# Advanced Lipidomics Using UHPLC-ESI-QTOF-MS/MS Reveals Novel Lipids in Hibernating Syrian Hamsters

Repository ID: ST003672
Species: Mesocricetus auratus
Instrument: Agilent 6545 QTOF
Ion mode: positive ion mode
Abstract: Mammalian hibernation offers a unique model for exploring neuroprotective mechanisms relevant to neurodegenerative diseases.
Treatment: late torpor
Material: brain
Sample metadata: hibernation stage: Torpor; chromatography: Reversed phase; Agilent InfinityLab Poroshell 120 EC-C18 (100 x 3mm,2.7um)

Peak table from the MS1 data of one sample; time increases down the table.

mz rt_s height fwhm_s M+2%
178.134 784 1.2e3 349 -
856.723 784 1.1e3 18 -
778.692 784 9.2e2 16 -
1041.828 784 9.1e2 12 -
465.387 784 8.2e2 7 -
133.086 784 8.1e2 30 -
297.986 784 6.5e2 17 -
550.628 784 6.4e2 35 -
742.993 784 6.2e2 14 -
108.081 784 5.9e2 12 -
639.613 784 5.0e2 8 -
177.014 784 4.7e2 5 -
217.104 784 4.7e2 8 -
372.321 785 8.8e2 43 -
877.654 785 7.6e2 12 -
783.648 785 6.1e2 11 -
949.890 785 5.1e2 11 -
819.718 786 2.6e3 15 -
857.729 786 1.2e3 13 -
268.299 786 6.6e2 20 -
922.833 786 6.3e2 11 -
813.010 786 5.8e2 8 -
623.013 786 5.4e2 7 -
398.233 787 1.2e3 119 -
226.988 787 1.1e3 15 -
154.142 787 5.9e2 11 -
181.170 787 5.5e2 13 -
485.441 787 5.5e2 14 -
162.113 787 5.3e2 10 -
284.972 787 4.7e2 5 -
365.105 788 6.3e2 20 -
367.033 788 5.7e2 10 -
881.787 788 5.3e2 9 -
845.734 789 1.9e3 13 -
357.147 789 1.6e3 355 -
752.758 789 1.4e3 9 -
1498.408 789 1.2e3 4 -
681.651 789 9.6e2 32 -
989.813 789 9.2e2 8 -
804.707 789 6.4e2 11 -
1499.408 790 2.0e3 4 87
796.785 790 9.8e2 12 -
117.147 790 6.7e2 49 -
444.308 790 5.8e2 33 -
498.401 790 5.3e2 11 -
761.603 791 9.3e2 15 -
466.368 791 6.8e2 17 -
215.983 791 6.3e2 21 -
469.316 791 5.7e2 13 -
270.315 791 5.3e2 20 -
740.675 792 3.0e3 7 -
1481.467 792 1.2e3 4 -
764.759 792 9.7e2 14 -
745.631 792 9.7e2 13 -
351.195 792 7.6e2 16 -
1113.906 792 7.1e2 6 -
103.956 792 6.2e2 13 -
319.283 792 5.6e2 23 -
766.692 793 1.8e3 11 -
767.690 793 1.5e3 27 -
159.037 793 1.3e3 344 -
496.984 793 7.3e2 67 -
343.131 793 6.3e2 12 -
151.122 793 5.7e2 22 -
680.480 793 5.2e2 5 -
549.972 793 4.9e2 4 -
921.859 793 4.9e2 9 -
165.138 793 4.8e2 7 -
694.690 794 1.9e3 22 -
327.202 794 1.4e3 420 -
787.620 794 1.0e3 5 -
771.648 794 7.9e2 14 -
306.306 794 5.5e2 6 -
875.694 795 1.3e3 14 -
891.669 795 1.1e3 14 -
1086.888 795 1.0e3 12 -
363.311 795 9.8e2 348 -
771.644 795 8.8e2 7 -
379.281 795 5.1e2 7 -
443.012 795 5.0e2 7 -
101.060 795 4.6e2 7 -
877.844 796 2.1e3 6 -
870.740 796 1.9e3 15 37
639.002 796 5.3e2 8 -
120.984 796 5.3e2 10 -
736.997 796 5.2e2 4 -
907.844 796 5.1e2 7 -
797.663 797 1.2e3 11 -
813.636 797 1.1e3 10 -
239.022 797 9.2e2 337 -
199.186 797 8.8e2 219 -
882.976 797 7.1e2 17 -
792.707 798 2.1e3 14 -
818.722 798 1.6e3 11 -
951.756 798 1.4e3 4 -
905.685 798 7.6e2 19 -
372.325 798 6.4e2 8 -
689.522 798 5.8e2 7 -
935.839 799 1.1e3 42 -
188.965 799 7.5e2 125 -
896.770 799 6.8e2 8 -
635.634 799 6.7e2 17 -
621.520 799 6.3e2 34 -
1613.452 800 2.7e3 4 -
937.796 800 2.2e3 10 -
695.670 800 1.2e3 20 -
1572.425 800 1.1e3 4 -
1006.957 800 1.0e3 18 -
325.228 800 9.6e2 355 -
823.679 800 8.1e2 13 -
839.653 800 7.1e2 8 -
897.768 800 7.0e2 4 -
1032.835 800 6.9e2 10 -
594.982 800 6.7e2 92 -
766.775 801 2.2e3 7 -
884.753 801 1.2e3 18 -
419.276 801 9.7e2 342 -
889.709 801 6.4e2 13 -
760.651 801 5.4e2 16 -
754.691 802 2.3e3 15 -
862.833 802 1.9e3 5 -
810.801 802 1.6e3 11 -
128.126 802 1.3e3 6 -
110.084 802 1.1e3 27 -
775.621 802 8.4e2 16 -
774.730 802 6.5e2 5 -
392.356 802 6.3e2 15 -
108.081 802 5.0e2 8 -
312.362 803 1.1e3 351 -
354.996 803 7.4e2 62 -
409.003 803 6.5e2 66 -
894.813 803 5.5e2 9 -
484.411 803 5.4e2 60 -
356.332 803 5.4e2 26 -
571.430 803 5.2e2 6 -
949.853 803 4.7e2 9 -
1005.953 804 1.1e3 18 -
888.850 804 1.1e3 5 -
880.798 804 1.1e3 11 -
413.266 804 7.6e2 72 -
484.385 804 6.0e2 29 -
168.149 804 5.4e2 15 -
949.887 804 5.3e2 7 -
780.707 805 2.2e3 13 -
904.890 805 2.1e3 7 26
707.702 805 1.6e3 20 -
801.637 805 9.4e2 11 -
309.228 805 8.8e2 190 -
386.381 805 8.3e2 302 -
846.837 805 6.7e2 6 -
921.823 805 5.4e2 8 -
885.762 806 1.5e3 18 -
143.125 806 1.2e3 274 -
785.662 806 1.0e3 13 -
965.814 806 7.9e2 21 -
227.212 806 7.4e2 13 -
904.728 806 6.8e2 11 -
270.967 806 5.6e2 27 -
361.223 806 5.3e2 26 -
613.476 806 5.2e2 30 -
485.440 806 4.9e2 6 -
991.828 807 1.4e3 11 -
465.388 807 7.9e2 12 -
337.179 807 7.3e2 70 -
298.347 807 6.8e2 31 -
297.986 807 5.1e2 30 -
806.723 808 2.5e3 12 -
898.774 808 1.8e3 21 -
811.679 808 1.2e3 15 -
421.361 808 1.1e3 187 -
919.702 808 9.0e2 21 -
246.951 808 5.8e2 10 -
827.653 809 1.1e3 12 -
864.847 809 7.4e2 9 -
383.027 809 5.2e2 8 -
873.765 810 2.8e3 14 -
741.653 810 2.7e3 5 -
832.738 810 1.2e3 12 -
700.626 810 9.6e2 6 -
283.012 810 6.7e2 46 -
122.097 810 5.9e2 14 -
1687.468 811 1.4e3 4 -
1649.442 811 9.1e2 4 -
1647.444 811 7.9e2 4 -
676.984 811 7.1e2 80 -
477.030 811 6.9e2 69 -
228.196 811 6.5e2 7 -
440.358 811 5.8e2 33 -
165.138 811 5.7e2 32 -
215.983 811 5.5e2 15 -
696.437 811 4.6e2 7 -
476.307 812 2.5e3 439 -
172.096 812 7.3e2 70 -
528.437 812 6.0e2 25 -
680.480 812 5.2e2 9 -
521.337 812 5.1e2 30 -
651.644 812 5.1e2 8 -
217.105 812 4.8e2 11 -
780.791 813 1.3e3 9 -
965.880 813 5.0e2 14 -
